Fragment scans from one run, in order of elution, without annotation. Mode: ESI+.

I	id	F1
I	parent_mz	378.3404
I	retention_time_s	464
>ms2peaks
107.0683|42
111.1157|39
127.1448|51
133.0843|313
134.0874|34
141.1615|53
151.0951|1000
152.0996|72
211.2400|46
255.2660|25
299.2904|91
361.3286|775
362.3326|187
363.3341|27
$$$$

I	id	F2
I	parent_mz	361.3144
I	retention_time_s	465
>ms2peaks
105.0323|197
105.0686|66
106.0368|43
113.1299|64
127.1446|60
133.0836|255
134.0854|56
151.0949|735
152.0971|127
163.0740|1000
164.0777|155
165.0798|59
211.2502|40
232.0740|49
$$$$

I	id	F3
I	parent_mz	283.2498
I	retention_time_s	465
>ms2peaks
107.0831|227
121.0990|266
125.0945|335
135.1152|494
139.1097|401
149.1306|333
153.1249|284
163.1456|337
167.1416|269
191.1783|284
195.1723|291
247.2396|1000
248.2442|237
265.2506|460
$$$$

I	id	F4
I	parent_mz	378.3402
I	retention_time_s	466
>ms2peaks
133.0838|321
134.0873|56
141.1613|43
151.0947|1000
152.0965|66
179.1028|58
227.2344|55
299.2919|52
339.1760|62
339.2882|46
357.1925|41
361.3279|640
362.3323|145
363.3405|62
$$$$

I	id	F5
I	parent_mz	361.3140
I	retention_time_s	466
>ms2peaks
105.0321|451
106.0342|36
109.0981|47
114.0971|32
116.0549|36
124.1215|36
133.0826|64
151.0939|188
163.0730|1000
164.0758|194
287.2870|31
321.1127|37
327.2711|34
341.3057|47
$$$$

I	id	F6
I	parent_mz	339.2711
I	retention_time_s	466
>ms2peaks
109.1029|33
135.1151|67
156.9834|38
176.9801|33
247.2395|38
257.0860|36
263.1301|34
265.2391|34
307.1817|36
321.2103|92
321.3088|64
337.1024|1000
337.1646|67
337.2550|38
$$$$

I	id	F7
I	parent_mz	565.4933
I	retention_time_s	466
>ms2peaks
121.1000|51
157.1207|38
171.1342|50
177.1619|37
213.1826|49
247.2398|267
265.2501|1000
266.2534|163
283.2612|537
284.2627|113
309.2755|76
529.4957|153
530.4991|81
547.5051|98
$$$$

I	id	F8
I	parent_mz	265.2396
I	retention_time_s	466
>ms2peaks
95.0823|374
97.1005|369
109.0984|346
111.1149|251
121.1006|257
123.1165|218
135.1151|492
149.1334|302
151.1434|223
153.1248|212
165.1631|212
177.1630|229
247.2404|1000
248.2387|262
$$$$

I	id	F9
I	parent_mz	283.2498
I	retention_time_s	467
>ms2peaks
121.1208|458
125.1164|198
135.1384|409
139.1336|246
149.1561|431
153.1514|245
163.1751|219
167.1696|371
177.1920|332
191.2102|202
195.2054|176
247.2814|1000
248.2855|203
265.2959|446
$$$$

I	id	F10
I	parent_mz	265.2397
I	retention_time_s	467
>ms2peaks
95.0986|202
107.1028|212
109.1183|300
111.1332|197
121.1207|508
135.1385|347
137.1554|192
139.1340|171
149.1566|218
151.1695|181
191.2112|197
247.2825|1000
248.2826|218
263.1618|171
$$$$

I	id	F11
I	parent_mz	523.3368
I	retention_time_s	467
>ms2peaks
105.0868|148
159.0602|166
235.1898|148
236.2093|148
309.3301|1000
310.3326|408
325.2753|231
373.3977|154
504.4596|184
520.4740|201
520.5539|184
521.3073|568
521.4348|367
521.4781|397
$$$$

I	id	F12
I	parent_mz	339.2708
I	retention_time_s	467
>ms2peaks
93.0864|51
135.1408|49
138.1600|45
141.1370|45
181.1909|43
189.0411|39
211.1277|45
223.2469|47
237.1606|39
337.1052|43
337.1614|1000
337.2184|41
337.2549|51
337.2829|73
$$$$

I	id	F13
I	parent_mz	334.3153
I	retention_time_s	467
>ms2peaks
105.0503|220
106.0510|110
107.0588|120
107.0868|526
108.0919|129
125.1508|110
149.0835|1000
150.0877|230
188.9099|105
199.0305|96
203.1441|139
218.1507|96
315.1759|100
317.3539|220
$$$$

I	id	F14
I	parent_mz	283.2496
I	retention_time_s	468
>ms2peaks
107.1011|234
111.0976|247
121.1219|260
125.1166|281
135.1383|318
149.1556|250
163.1747|279
167.1698|250
177.1911|214
191.2089|227
195.2064|318
247.2836|576
248.2841|203
265.2955|1000
$$$$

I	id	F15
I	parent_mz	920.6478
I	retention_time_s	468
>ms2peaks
105.0502|436
177.1195|462
213.1870|538
247.9751|410
250.9510|410
265.2086|538
313.3582|538
319.9880|410
545.3127|590
678.0941|821
679.5294|410
790.1298|1000
903.8169|590
904.8195|743
$$$$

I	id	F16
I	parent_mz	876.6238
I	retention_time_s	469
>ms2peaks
131.0651|188
133.0838|292
163.0775|215
221.1378|354
313.3089|201
329.2637|194
368.2027|188
437.3332|403
441.2644|250
523.3526|257
859.6367|1000
860.6304|306
861.6414|306
873.5455|208
$$$$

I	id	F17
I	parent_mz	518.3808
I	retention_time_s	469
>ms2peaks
125.0958|177
172.1159|68
177.0922|151
227.1262|1000
228.1257|92
243.1230|160
245.1363|730
313.2722|900
314.2766|252
481.3471|134
483.3631|469
484.3682|257
501.8341|68
515.3628|73
$$$$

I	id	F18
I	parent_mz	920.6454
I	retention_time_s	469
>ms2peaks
95.0836|537
177.0904|722
178.0959|759
203.1462|518
245.9318|518
319.9294|518
330.9651|518
333.2187|518
433.9336|685
461.9905|592
521.3483|537
565.9589|574
677.9765|741
789.9879|1000
$$$$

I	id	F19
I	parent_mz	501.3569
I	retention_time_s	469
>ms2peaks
97.0995|132
125.0953|132
227.0559|94
227.1255|470
228.1289|166
243.1197|216
245.1373|1000
246.1415|103
313.2718|618
314.2769|113
481.3464|201
482.3503|110
483.3622|508
484.3661|345
$$$$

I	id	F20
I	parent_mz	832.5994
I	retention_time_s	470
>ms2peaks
117.0900|192
133.0871|308
177.1091|283
221.1367|126
265.1662|157
313.2718|150
357.3343|259
365.1323|147
521.3458|346
522.3474|168
523.3613|283
815.6099|1000
816.6167|388
817.6116|206
$$$$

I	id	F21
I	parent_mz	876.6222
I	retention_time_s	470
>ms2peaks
177.1074|414
223.1632|449
239.1511|466
279.0110|414
311.2131|414
437.4171|466
521.3422|1000
523.3652|725
531.3135|414
535.3505|414
696.6779|500
698.3896|449
859.6462|1000
860.6337|569
$$$$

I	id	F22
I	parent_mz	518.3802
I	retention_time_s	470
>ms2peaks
95.0832|58
125.0932|123
177.0893|95
227.1261|883
228.1295|166
243.1227|57
245.1370|542
246.1391|95
313.2701|449
314.2728|158
481.3503|203
482.3558|75
483.3659|1000
484.3705|333
$$$$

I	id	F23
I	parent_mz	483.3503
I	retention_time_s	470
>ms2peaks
123.0851|214
125.0983|290
134.0866|275
141.1671|206
171.0985|328
189.1120|397
227.1256|763
239.2357|305
267.1415|237
315.1925|221
405.3585|214
435.3684|420
481.2984|214
481.3643|1000
$$$$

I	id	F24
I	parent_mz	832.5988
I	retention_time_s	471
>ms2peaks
133.0835|267
177.1100|348
221.1353|135
227.1300|203
265.1533|152
313.3101|280
315.1217|118
337.1019|132
475.3083|152
483.3694|199
523.3556|544
815.6104|1000
816.6154|362
829.5612|132
$$$$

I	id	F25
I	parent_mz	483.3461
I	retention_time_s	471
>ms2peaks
143.1012|229
171.0987|321
176.9935|238
189.1092|349
227.1273|486
239.1480|697
239.1909|238
275.2180|257
413.3290|229
435.3633|468
436.3571|238
445.3676|330
480.3875|651
481.3628|1000
$$$$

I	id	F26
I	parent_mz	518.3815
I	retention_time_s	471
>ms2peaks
107.0829|81
125.0927|102
227.1262|702
228.1270|112
239.2309|57
245.1363|607
246.1393|67
309.2803|86
313.2699|336
314.2753|109
481.3382|84
483.3663|1000
484.3684|471
485.3763|124
$$$$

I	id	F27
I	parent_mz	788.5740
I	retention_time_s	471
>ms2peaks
117.0897|78
133.0847|213
177.1122|89
265.1635|127
269.2798|69
313.3080|102
353.2064|129
357.3326|169
365.1378|166
547.3245|162
683.5247|91
771.5815|1000
772.5827|382
773.5887|76
$$$$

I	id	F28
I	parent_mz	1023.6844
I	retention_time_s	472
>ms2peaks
165.1275|99
193.1005|99
209.0685|99
221.1450|91
271.0550|99
325.1708|99
447.3397|91
460.7006|106
523.3591|1000
524.3628|242
529.2766|136
546.3788|102
759.0333|95
1023.6705|106
$$$$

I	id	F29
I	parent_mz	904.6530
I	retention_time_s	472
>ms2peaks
107.9659|181
115.1077|341
129.0683|196
173.1509|1000
201.1617|188
231.1934|478
289.2350|514
361.2239|188
405.3164|304
495.3602|348
887.6646|609
888.6700|275
889.6699|181
902.6505|239
$$$$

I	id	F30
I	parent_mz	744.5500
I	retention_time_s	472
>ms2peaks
133.0823|194
177.1088|235
223.1541|77
309.1859|75
313.3069|84
314.3102|105
337.1025|299
353.2152|130
357.3370|230
365.1291|73
503.3037|116
727.5526|1000
728.5569|403
729.5652|137
$$$$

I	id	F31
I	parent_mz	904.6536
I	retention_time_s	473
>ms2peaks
115.1119|180
117.0897|200
173.1518|1000
231.1944|902
232.1966|273
249.2040|185
289.2328|254
347.2783|190
349.2578|141
449.3153|356
495.3686|161
887.6656|405
888.6769|259
889.6584|146
$$$$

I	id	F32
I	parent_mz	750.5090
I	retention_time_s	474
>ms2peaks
125.0923|165
179.1187|119
187.1498|131
288.1475|114
337.1031|203
355.1999|114
411.3431|174
421.3509|144
714.4908|165
729.5596|224
730.5655|224
746.5911|1000
747.4875|127
747.5878|733
$$$$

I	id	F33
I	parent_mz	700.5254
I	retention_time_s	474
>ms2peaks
133.0842|150
163.0726|93
164.0757|110
177.1065|176
265.1590|193
313.3070|148
337.1039|283
353.2216|105
357.3377|188
419.3687|114
459.2826|150
683.5280|1000
684.5339|433
685.5382|124
$$$$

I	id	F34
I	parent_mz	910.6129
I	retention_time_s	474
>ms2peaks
117.0920|307
133.0986|214
169.0597|222
173.1514|359
174.1532|333
268.2639|239
283.1509|231
289.2352|350
413.3658|265
449.3238|316
495.3571|547
562.4167|231
906.6944|1000
907.7007|436
$$$$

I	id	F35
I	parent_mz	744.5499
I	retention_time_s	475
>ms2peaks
177.1079|155
221.1376|172
309.1911|116
313.3057|149
337.1013|233
357.3344|123
385.2341|94
419.1867|91
441.2721|107
503.2931|104
551.4508|104
727.5542|1000
728.5590|320
729.5642|113
$$$$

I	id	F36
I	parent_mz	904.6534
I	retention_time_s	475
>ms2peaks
115.1080|175
173.1495|1000
231.1931|575
232.1952|150
275.1689|138
289.2328|367
291.2167|150
347.2763|179
365.1273|121
405.3250|225
449.3224|154
521.4031|233
887.6791|325
888.6636|200
$$$$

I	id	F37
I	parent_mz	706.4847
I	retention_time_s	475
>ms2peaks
163.0725|58
222.1386|58
261.1157|46
358.3337|43
365.1324|1000
366.1388|134
445.3912|43
481.2608|62
685.5317|162
686.5468|172
702.5612|343
703.5667|273
704.4745|42
704.5619|87
$$$$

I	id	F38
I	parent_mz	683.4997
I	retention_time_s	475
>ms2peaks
117.0885|537
133.0843|824
177.1118|1000
221.1377|648
225.2573|602
265.1612|704
313.3072|361
337.1025|778
353.2116|426
357.3350|880
358.3357|657
366.1377|657
459.2780|871
485.2569|398
$$$$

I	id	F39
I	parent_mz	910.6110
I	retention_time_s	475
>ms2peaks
96.0516|231
151.0965|231
195.1176|213
355.2263|222
361.3274|296
383.3165|296
389.2567|213
452.3765|222
485.2551|222
629.3005|287
906.6966|1000
907.6952|380
908.6201|324
908.7031|287
$$$$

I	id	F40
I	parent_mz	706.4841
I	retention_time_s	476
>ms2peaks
105.0299|46
121.0969|70
196.0093|50
251.2352|44
262.1346|44
311.2969|48
337.1004|76
343.1469|77
344.1483|68
365.1328|1000
366.1364|269
377.3234|81
702.5557|79
703.5602|144
$$$$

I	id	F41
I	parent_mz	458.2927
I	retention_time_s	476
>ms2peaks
107.0835|67
149.0237|92
151.0945|209
189.1616|62
280.1675|69
309.2272|57
361.3277|1000
362.2598|62
362.3325|301
363.3275|60
378.3542|73
425.3291|71
455.3315|87
456.3445|80
$$$$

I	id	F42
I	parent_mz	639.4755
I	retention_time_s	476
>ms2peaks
117.0911|247
133.0835|1000
177.1099|726
221.1357|407
225.2563|216
265.1561|212
295.1856|147
313.3107|541
314.3094|175
337.1059|154
357.3369|298
371.2254|181
415.2537|466
551.4450|253
$$$$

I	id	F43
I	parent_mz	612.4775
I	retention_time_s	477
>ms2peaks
133.0841|116
177.1096|102
221.1348|77
265.1626|83
269.2843|35
313.3082|111
314.3121|35
357.3333|49
371.2238|111
372.2281|60
551.4471|36
595.4757|1000
596.4781|422
597.4807|82
$$$$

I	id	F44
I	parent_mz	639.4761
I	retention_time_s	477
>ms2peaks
97.0980|260
133.0841|970
177.1113|657
178.1141|260
221.1341|710
225.2526|272
265.1643|426
313.3082|1000
314.3089|420
357.3361|627
358.3355|266
415.2467|438
419.3705|248
467.3855|243
$$$$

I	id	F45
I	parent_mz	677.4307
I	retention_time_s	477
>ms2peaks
163.0733|122
245.1339|78
247.8808|75
337.1008|411
339.1187|75
363.2063|84
365.1325|1000
366.1388|156
367.1423|115
435.2486|81
493.3715|78
642.4391|81
674.9401|75
675.4951|118
$$$$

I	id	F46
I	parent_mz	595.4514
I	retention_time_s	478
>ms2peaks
111.1161|130
125.1287|249
133.0847|1000
161.1170|136
177.1101|694
221.1345|341
225.2553|197
265.1606|237
269.2798|156
313.3069|665
314.3067|156
327.1983|145
357.3324|315
371.2279|651
$$$$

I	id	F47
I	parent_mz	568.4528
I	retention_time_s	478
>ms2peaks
133.0844|83
177.1100|107
221.1360|71
265.1620|42
283.1752|33
309.1877|21
313.3076|96
327.1988|221
328.1989|28
357.3340|85
358.3356|30
551.4499|1000
552.4522|319
553.4542|68
$$$$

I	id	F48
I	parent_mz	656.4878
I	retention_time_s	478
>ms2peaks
133.0841|370
177.1097|202
239.1479|145
283.2577|150
313.2646|173
313.3101|237
353.2151|156
353.2501|156
387.2334|168
412.3635|150
415.2464|330
624.4762|145
639.5018|1000
640.5023|457
$$$$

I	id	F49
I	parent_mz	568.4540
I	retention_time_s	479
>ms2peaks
133.0851|81
177.1111|86
221.1373|39
265.1621|28
313.3082|68
327.2004|166
328.2027|22
357.3342|73
551.4515|1000
552.4540|338
553.4562|52
$$$$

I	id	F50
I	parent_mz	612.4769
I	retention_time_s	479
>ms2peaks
133.0851|104
134.0887|39
177.1104|83
221.1342|73
265.1624|39
269.2802|42
309.1914|32
313.3080|110
314.3115|41
357.3347|58
371.2251|142
595.4755|1000
596.4803|342
597.4820|73
$$$$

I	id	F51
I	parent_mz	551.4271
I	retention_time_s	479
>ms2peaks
133.0840|1000
177.0880|268
177.1111|761
178.1165|160
221.1374|431
225.2529|202
239.1490|190
269.2808|197
313.3068|519
327.1994|963
357.3341|379
419.3728|170
463.3956|217
507.4219|222
$$$$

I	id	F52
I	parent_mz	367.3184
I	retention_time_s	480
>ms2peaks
91.0522|25
121.1035|24
123.1115|23
127.1098|23
131.0781|25
135.1141|38
141.0750|24
145.0980|32
147.1148|40
157.1058|24
241.1908|32
243.0985|31
353.3399|25
365.1343|1000
$$$$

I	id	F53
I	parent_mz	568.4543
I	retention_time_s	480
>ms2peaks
133.0848|110
177.1111|93
221.1377|40
265.1629|24
313.3088|88
327.2000|154
357.3347|64
551.4508|1000
552.4537|257
553.4571|58
$$$$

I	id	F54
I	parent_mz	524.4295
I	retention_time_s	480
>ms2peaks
133.0846|67
177.1105|63
283.1737|142
284.1775|21
313.3082|64
357.3346|27
507.4250|1000
508.4272|236
509.4292|35
$$$$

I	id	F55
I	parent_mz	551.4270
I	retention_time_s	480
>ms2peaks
133.0837|747
177.1123|576
265.1637|616
283.1713|323
313.3062|354
327.2001|1000
357.3360|475
365.1475|283
419.3791|293
471.3475|354
472.3688|687
507.4264|930
508.4215|424
509.4386|333
$$$$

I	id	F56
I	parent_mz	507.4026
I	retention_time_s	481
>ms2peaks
113.1316|207
133.0848|811
177.1088|815
221.1352|218
225.2574|315
239.1469|378
269.2805|396
283.1742|1000
284.1755|207
313.3082|463
357.3284|193
463.3949|978
464.4070|252
504.3491|215
$$$$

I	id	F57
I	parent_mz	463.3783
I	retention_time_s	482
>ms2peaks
133.0847|1000
141.1619|95
151.0948|155
177.0902|102
177.1099|512
195.1212|150
221.1380|106
225.2553|122
239.1475|924
240.1488|149
269.2804|75
313.3091|193
314.3107|72
357.3354|86
$$$$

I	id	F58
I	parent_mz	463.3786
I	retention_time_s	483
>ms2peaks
105.0322|99
117.0905|99
125.1344|89
133.0837|924
141.1622|198
151.0936|118
177.0890|420
177.1101|504
195.1209|198
221.1350|137
239.1476|1000
313.3096|187
357.3354|123
419.3725|400
$$$$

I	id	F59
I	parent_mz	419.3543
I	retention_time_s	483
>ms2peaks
107.0680|57
127.1471|46
133.0838|554
134.0889|79
141.1624|43
151.0937|109
169.1945|30
177.1105|181
178.1123|35
195.1213|1000
196.1227|136
225.2563|35
313.3076|90
375.3463|40
$$$$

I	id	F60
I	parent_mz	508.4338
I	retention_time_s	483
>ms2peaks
133.1054|68
179.1001|74
201.1625|120
203.1751|103
215.1754|88
284.1757|80
391.3320|74
419.3683|117
427.3362|1000
428.3401|268
429.3453|137
451.3559|145
463.3963|208
464.4044|168
$$$$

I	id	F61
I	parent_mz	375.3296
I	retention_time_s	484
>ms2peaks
89.0595|56
107.0685|42
113.1330|30
125.1310|37
127.1479|54
133.0844|351
141.1641|129
151.0948|1000
152.0983|48
153.1021|36
155.1791|35
169.1949|33
225.2560|63
313.3031|32
$$$$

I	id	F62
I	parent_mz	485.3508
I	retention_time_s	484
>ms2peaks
112.0634|86
139.0397|94
141.1107|86
164.0818|97
177.1126|101
195.1215|234
196.1264|83
197.1328|83
255.1296|83
397.3254|126
405.3546|1000
406.3179|86
406.3578|97
456.8086|90
$$$$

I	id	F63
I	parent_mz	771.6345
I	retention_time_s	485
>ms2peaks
234.1109|52
353.2961|78
367.2290|74
392.3748|58
393.3839|64
397.3267|1000
398.3319|244
441.3276|70
444.2041|50
497.3943|54
529.2681|60
649.7725|58
718.5154|56
769.5344|78
$$$$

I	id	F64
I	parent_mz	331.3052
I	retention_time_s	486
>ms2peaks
105.0320|104
107.0681|1000
108.0712|71
113.1312|54
127.1457|150
141.1639|115
147.1150|50
149.0582|777
150.0593|106
151.0656|52
170.1963|54
171.2041|56
209.1109|77
225.2574|92
$$$$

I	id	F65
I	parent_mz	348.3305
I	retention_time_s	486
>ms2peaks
91.0541|32
107.0689|1000
108.0719|115
125.1322|50
127.1447|32
141.1621|48
151.0956|59
155.1773|69
169.1956|52
183.2092|55
225.2552|50
269.2807|46
331.3165|543
332.3194|115
$$$$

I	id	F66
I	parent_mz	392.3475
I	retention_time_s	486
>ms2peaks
121.0991|75
125.1293|119
127.1456|75
133.0836|342
151.0936|1000
152.1010|226
195.1216|75
247.2398|104
251.0411|116
313.3042|159
353.2977|165
375.3441|809
376.3498|130
384.3841|75
$$$$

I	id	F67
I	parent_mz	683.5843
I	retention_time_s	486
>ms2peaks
109.1010|40
186.1279|51
241.0981|40
276.1820|45
331.3173|47
337.1139|94
353.3003|1000
354.3044|158
355.3079|86
365.1332|125
366.1361|49
425.2405|40
447.3344|42
681.4768|84
$$$$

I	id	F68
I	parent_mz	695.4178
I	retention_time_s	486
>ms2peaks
145.0605|35
149.0617|37
332.3227|55
337.0975|59
339.9627|35
353.3024|144
365.1331|1000
366.1390|194
367.1376|66
381.1867|35
459.3170|37
662.4581|35
692.6479|38
693.4487|39
$$$$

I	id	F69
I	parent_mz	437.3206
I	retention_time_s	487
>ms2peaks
91.0503|211
108.0569|263
133.0839|483
159.0831|219
159.1133|219
172.1237|202
185.1338|386
195.1209|684
213.1241|386
213.1619|298
233.1342|202
252.1858|202
419.3687|1000
420.3764|456
$$$$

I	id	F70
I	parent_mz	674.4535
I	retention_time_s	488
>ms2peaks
213.1103|547
227.1261|389
337.1028|317
365.1326|308
383.2066|911
384.2081|193
401.2162|1000
402.2173|305
469.3477|271
483.3651|210
484.3665|199
639.4447|674
640.4459|343
657.4529|190
$$$$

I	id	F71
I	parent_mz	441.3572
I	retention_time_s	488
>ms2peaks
91.0522|464
96.0885|482
105.0676|822
115.0549|464
121.0999|750
123.1172|661
133.1007|785
135.1148|732
147.1167|803
149.0937|1000
161.1283|482
175.1451|750
215.1793|768
427.3422|679
$$$$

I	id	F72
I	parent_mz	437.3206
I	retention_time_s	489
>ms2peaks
93.0723|478
111.0785|388
117.0683|388
118.0728|418
119.0817|896
149.0979|627
187.1449|478
195.1193|463
199.1428|433
222.1426|478
313.3034|582
419.3729|1000
422.3484|448
435.3777|403
$$$$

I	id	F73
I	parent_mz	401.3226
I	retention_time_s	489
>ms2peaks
105.0606|282
111.1162|333
117.0682|321
121.0598|321
135.1223|295
144.0899|474
183.1127|551
196.1236|372
207.1269|295
215.1364|321
291.2650|1000
292.2716|359
383.3286|474
398.3344|436
$$$$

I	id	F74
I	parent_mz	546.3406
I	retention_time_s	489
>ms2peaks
175.1495|70
239.1429|160
309.2737|80
337.1020|111
343.3186|95
409.3452|67
449.3821|1000
450.3819|188
451.3881|75
466.4091|381
466.4668|70
467.4086|157
543.4153|180
544.3931|160
$$$$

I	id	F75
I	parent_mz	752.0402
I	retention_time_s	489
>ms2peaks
115.1105|369
117.0882|534
173.1517|1000
225.0650|262
233.1720|282
312.3118|291
369.2562|282
405.3246|291
423.3197|282
429.2844|272
441.3659|369
717.5068|272
749.4670|311
750.4816|311
$$$$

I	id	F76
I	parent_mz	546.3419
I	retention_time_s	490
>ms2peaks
133.0840|188
195.1195|115
239.1458|141
337.1017|128
442.8970|81
449.3815|1000
450.3841|401
451.3874|117
466.4059|477
467.3517|83
467.4133|70
511.3689|70
543.4291|104
544.4258|117
$$$$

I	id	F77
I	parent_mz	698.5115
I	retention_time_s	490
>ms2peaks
106.0429|97
163.0744|168
175.1311|108
191.1106|93
201.1303|97
228.1351|97
261.1086|154
311.2921|1000
312.2953|211
313.2906|111
337.1013|219
343.1552|111
379.2438|133
681.5095|226
$$$$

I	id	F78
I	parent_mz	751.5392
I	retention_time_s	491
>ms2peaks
115.1101|297
173.1524|1000
231.1922|363
269.8742|341
298.7450|308
317.8199|308
365.1269|956
366.1369|406
407.3022|297
423.3011|308
747.4929|308
748.4852|451
749.3987|494
749.4736|527
$$$$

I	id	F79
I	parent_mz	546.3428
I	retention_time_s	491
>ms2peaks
89.0578|40
133.0856|65
210.1158|40
239.1482|88
255.2355|65
309.2768|58
449.3811|1000
450.3853|184
451.3842|109
466.4077|409
467.4072|82
468.4162|41
529.3321|59
544.4198|49
$$$$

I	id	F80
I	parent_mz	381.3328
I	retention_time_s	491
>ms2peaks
100.9723|325
107.0829|675
117.0666|351
128.0617|325
131.0842|416
141.1590|507
145.1014|806
147.1144|714
159.1128|1000
160.1142|416
173.1325|364
207.2095|390
253.2210|377
261.2507|545
$$$$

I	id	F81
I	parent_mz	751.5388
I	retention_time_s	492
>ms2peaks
115.0710|261
153.0944|231
173.1516|346
174.1403|231
175.1308|246
231.2024|238
337.0988|623
365.1362|661
397.2907|215
505.3487|292
743.0473|438
748.4861|246
749.4142|646
749.4768|1000
$$$$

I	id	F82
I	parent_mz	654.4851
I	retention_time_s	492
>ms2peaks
187.0972|92
221.1831|88
227.1224|146
245.1119|103
298.1920|88
309.2802|88
311.2903|1000
312.2927|286
313.2651|135
337.1033|315
637.4820|359
638.4897|150
651.4330|220
652.5211|99
$$$$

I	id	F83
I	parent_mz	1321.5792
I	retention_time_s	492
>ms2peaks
177.0875|830
178.0916|293
201.1091|471
377.1931|660
378.1979|382
745.3361|444
799.3816|347
945.4376|436
999.4965|301
1200.5914|324
1316.6716|363
1317.6797|988
1318.6843|1000
1319.6813|672
$$$$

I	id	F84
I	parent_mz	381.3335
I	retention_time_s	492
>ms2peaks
103.0486|461
117.0676|1000
131.0845|578
133.1004|402
141.1614|412
145.0998|833
146.1020|559
147.1176|412
151.1539|392
159.1114|461
161.1297|529
187.1489|421
261.2588|412
275.2697|412
$$$$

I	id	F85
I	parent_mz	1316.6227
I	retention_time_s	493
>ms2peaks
105.0335|213
177.0889|1000
178.0930|122
183.0988|208
184.1054|124
201.1087|211
377.1914|806
378.1956|541
401.2163|131
511.2548|115
577.2985|239
578.3071|150
777.3972|122
999.4962|122
$$$$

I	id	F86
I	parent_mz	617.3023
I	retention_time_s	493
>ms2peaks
142.9372|377
151.0341|274
243.1234|387
265.0986|641
281.2487|377
317.2350|302
361.2646|528
497.3785|821
513.3754|340
535.4005|311
537.3719|387
538.3765|302
538.4665|679
615.4355|1000
$$$$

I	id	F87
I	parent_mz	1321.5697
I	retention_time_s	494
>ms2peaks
116.0548|522
183.1127|565
313.1828|565
320.1951|608
329.2519|695
347.1846|565
377.1878|1000
378.1821|565
379.1931|826
430.2476|543
574.3098|717
595.3408|608
799.3906|608
1317.6720|608
$$$$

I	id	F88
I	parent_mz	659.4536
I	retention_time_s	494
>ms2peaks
103.0687|558
106.0387|698
133.0931|744
187.1514|628
248.2186|558
280.2581|837
326.2716|1000
345.2277|558
365.1282|698
457.4082|581
617.4476|605
637.4539|581
657.3337|651
657.4767|953
$$$$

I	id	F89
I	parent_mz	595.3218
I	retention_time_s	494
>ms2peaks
119.0835|38
221.1297|29
251.2694|25
285.2783|27
311.2889|39
425.3378|29
493.4105|50
510.4237|37
511.4223|41
512.4277|35
515.3890|1000
516.3928|293
517.3976|102
592.4479|33
$$$$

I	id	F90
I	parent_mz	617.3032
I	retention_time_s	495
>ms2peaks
142.9368|951
177.1099|228
195.0584|391
239.0829|326
243.1499|261
281.2430|342
405.3015|386
493.3477|239
497.3781|1000
498.3804|375
513.3705|435
537.3747|473
538.4650|625
607.4479|293
$$$$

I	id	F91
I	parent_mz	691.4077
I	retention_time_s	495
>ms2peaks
125.0931|261
171.1009|209
227.1256|1000
228.1292|128
397.2207|705
398.2180|346
415.2295|427
416.2310|226
483.3642|744
484.3700|577
653.4626|517
654.4596|269
689.4332|171
689.4847|141
$$$$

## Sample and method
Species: Homo sapiens
Instrument: maXis
Study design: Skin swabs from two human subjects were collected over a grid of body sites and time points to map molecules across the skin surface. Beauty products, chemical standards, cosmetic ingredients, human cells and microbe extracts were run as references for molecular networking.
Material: skin swab
Data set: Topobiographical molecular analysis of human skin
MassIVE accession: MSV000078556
